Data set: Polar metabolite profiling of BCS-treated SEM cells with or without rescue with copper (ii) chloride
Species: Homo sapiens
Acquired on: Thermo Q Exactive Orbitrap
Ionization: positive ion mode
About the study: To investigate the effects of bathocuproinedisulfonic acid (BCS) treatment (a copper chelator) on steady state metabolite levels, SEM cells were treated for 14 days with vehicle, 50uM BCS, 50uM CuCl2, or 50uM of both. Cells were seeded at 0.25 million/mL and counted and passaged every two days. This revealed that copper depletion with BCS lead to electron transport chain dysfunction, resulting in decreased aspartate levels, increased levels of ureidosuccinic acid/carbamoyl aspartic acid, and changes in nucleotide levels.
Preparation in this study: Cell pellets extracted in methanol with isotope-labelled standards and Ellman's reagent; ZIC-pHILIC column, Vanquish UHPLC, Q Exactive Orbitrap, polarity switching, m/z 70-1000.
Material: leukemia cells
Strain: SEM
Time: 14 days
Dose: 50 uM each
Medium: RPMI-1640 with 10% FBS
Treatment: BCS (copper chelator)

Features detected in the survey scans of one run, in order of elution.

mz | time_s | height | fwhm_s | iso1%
378.168 | 285 | 6.5e4 | 15 | -
90.329 | 285 | 6.4e4 | 17 | -
89.995 | 286 | 3.3e5 | 55 | -
869.937 | 286 | 1.9e5 | 68 | -
154.086 | 286 | 7.8e4 | 13 | -
169.019 | 286 | 6.9e4 | 39 | -
241.154 | 288 | 3.4e5 | 28 | -
382.015 | 288 | 2.5e5 | 70 | -
193.083 | 288 | 1.6e5 | 15 | -
215.139 | 288 | 1.1e5 | 17 | -
403.118 | 288 | 1.1e5 | 31 | -
206.067 | 288 | 8.3e4 | 36 | -
130.123 | 288 | 7.9e4 | 32 | -
235.154 | 288 | 7.5e4 | 79 | -
225.087 | 288 | 7.5e4 | 13 | -
178.035 | 288 | 7.0e4 | 13 | -
414.050 | 289 | 3.1e5 | 29 | -
245.095 | 289 | 1.0e5 | 42 | -
102.055 | 289 | 9.6e4 | 34 | -
130.032 | 289 | 8.6e4 | 15 | -
187.180 | 291 | 6.1e5 | 17 | -
396.963 | 291 | 1.3e5 | 20 | -
760.953 | 291 | 9.1e4 | 17 | -
202.017 | 291 | 7.7e4 | 10 | -
400.241 | 291 | 7.5e4 | 15 | -
184.097 | 292 | 1.0e5 | 16 | -
191.027 | 292 | 8.5e4 | 16 | -
169.097 | 292 | 7.6e4 | 9 | -
214.071 | 292 | 7.4e4 | 15 | -
202.090 | 294 | 2.3e5 | 20 | -
229.154 | 294 | 1.2e5 | 28 | -
143.107 | 294 | 7.0e4 | 13 | -
196.126 | 294 | 6.1e4 | 23 | -
243.097 | 295 | 1.1e5 | 36 | -
403.003 | 295 | 9.0e4 | 45 | -
188.184 | 295 | 8.5e4 | 15 | -
174.112 | 295 | 8.2e4 | 22 | -
311.179 | 295 | 7.1e4 | 25 | -
113.107 | 295 | 6.9e4 | 9 | -
165.066 | 295 | 6.6e4 | 26 | -
120.065 | 297 | 3.1e5 | 48 | -
354.119 | 297 | 6.6e4 | 12 | -
290.269 | 297 | 6.5e4 | 12 | -
352.017 | 298 | 4.9e5 | 38 | -
117.091 | 298 | 1.1e5 | 68 | -
169.122 | 298 | 7.9e4 | 23 | -
158.081 | 298 | 7.4e4 | 23 | -
221.121 | 300 | 3.7e5 | 76 | -
380.983 | 300 | 2.9e5 | 42 | -
398.009 | 300 | 2.1e5 | 109 | -
183.076 | 300 | 1.5e5 | 16 | -
177.055 | 300 | 1.1e5 | 96 | -
160.097 | 300 | 1.0e5 | 19 | -
123.117 | 300 | 9.3e4 | 9 | -
153.127 | 300 | 8.4e4 | 26 | -
179.034 | 300 | 7.5e4 | 23 | -
536.166 | 301 | 2.1e5 | 25 | -
248.160 | 301 | 1.3e5 | 20 | -
279.093 | 301 | 7.1e4 | 41 | -
178.122 | 301 | 6.6e4 | 26 | -
445.175 | 302 | 1.1e5 | 10 | -
320.044 | 302 | 9.6e4 | 26 | -
208.169 | 302 | 8.3e4 | 22 | -
103.955 | 302 | 7.0e4 | 29 | -
231.097 | 304 | 3.0e5 | 20 | -
604.056 | 304 | 1.2e5 | 13 | -
188.111 | 304 | 1.1e5 | 26 | -
217.107 | 304 | 9.7e4 | 41 | -
232.081 | 304 | 6.1e4 | 17 | -
809.893 | 305 | 1.5e5 | 23 | -
132.065 | 305 | 1.3e5 | 17 | -
128.107 | 305 | 1.2e5 | 45 | -
175.106 | 305 | 8.1e4 | 9 | -
152.107 | 305 | 7.5e4 | 39 | -
184.006 | 307 | 3.6e5 | 108 | -
103.054 | 307 | 1.4e5 | 19 | -
157.086 | 307 | 9.5e4 | 22 | -
316.176 | 307 | 6.6e4 | 9 | -
124.085 | 308 | 3.0e5 | 19 | -
178.118 | 308 | 1.6e5 | 17 | -
365.206 | 308 | 8.5e4 | 12 | -
279.180 | 308 | 7.7e4 | 15 | -
165.091 | 308 | 6.4e4 | 16 | -
169.085 | 310 | 1.7e5 | 20 | -
401.986 | 310 | 1.2e5 | 17 | -
174.107 | 310 | 1.1e5 | 20 | -
173.038 | 310 | 7.0e4 | 13 | -
98.984 | 310 | 6.9e4 | 13 | -
111.081 | 311 | 5.5e5 | 20 | -
572.083 | 311 | 4.4e5 | 19 | -
544.034 | 311 | 3.8e5 | 55 | -
140.079 | 311 | 3.2e5 | 20 | -
158.090 | 311 | 2.9e5 | 23 | -
131.049 | 311 | 2.1e5 | 16 | -
142.050 | 311 | 1.8e5 | 23 | -
393.290 | 311 | 1.7e5 | 26 | -
90.218 | 311 | 1.4e5 | 74 | -
199.116 | 311 | 1.4e5 | 16 | -
114.073 | 311 | 1.3e5 | 19 | -
327.077 | 311 | 1.2e5 | 126 | -
